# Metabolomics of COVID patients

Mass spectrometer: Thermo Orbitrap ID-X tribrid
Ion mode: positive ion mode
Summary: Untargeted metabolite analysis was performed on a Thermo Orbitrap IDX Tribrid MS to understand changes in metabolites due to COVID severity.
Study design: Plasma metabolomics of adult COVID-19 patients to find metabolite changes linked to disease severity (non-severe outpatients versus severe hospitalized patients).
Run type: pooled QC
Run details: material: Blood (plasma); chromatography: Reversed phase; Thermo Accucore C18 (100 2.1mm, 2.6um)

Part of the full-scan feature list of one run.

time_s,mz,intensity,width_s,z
55,442.8040,3.8e5,7,-
55,374.8167,3.4e5,6,-
55,444.8013,3.1e5,6,-
55,274.8815,2.9e5,7,-
55,256.8131,2.9e5,6,-
55,376.8139,2.6e5,7,-
55,300.8842,2.4e5,8,-
55,185.9599,2.3e5,9,-
55,486.7859,2.3e5,7,-
55,292.8527,2.2e5,6,-
55,235.0569,2.1e5,5,-
55,147.0251,1.8e5,5,-
55,276.8786,1.8e5,7,-
55,502.7599,1.6e5,5,-
55,510.7915,1.5e5,6,-
55,144.0632,1.6e6,5,-
55,197.1009,7.6e5,5,-
55,200.0408,6.8e5,6,-
55,203.0466,5.1e5,4,-
55,149.9928,4.5e5,5,-
55,169.9859,3.9e5,9,-
55,269.9939,3.7e5,5,-
55,327.0153,3.7e5,4,-
55,216.0147,3.0e5,5,-
55,221.0423,2.9e5,6,-
55,284.9103,2.6e5,8,-
55,150.0138,2.6e5,8,-
55,285.9679,1.9e5,5,-
55,203.0439,1.9e5,5,-
55,342.9891,1.6e5,3,-
55,213.0750,1.5e5,5,-
55,275.9389,1.5e5,5,-
56,207.0143,1.8e6,5,-
56,143.0316,1.8e6,5,-
56,241.0086,1.3e6,3,-
56,135.0030,8.7e5,5,-
56,164.0295,8.4e5,5,-
56,165.0135,8.4e5,4,-
56,183.1104,7.9e5,3,-
56,178.0588,6.3e5,5,-
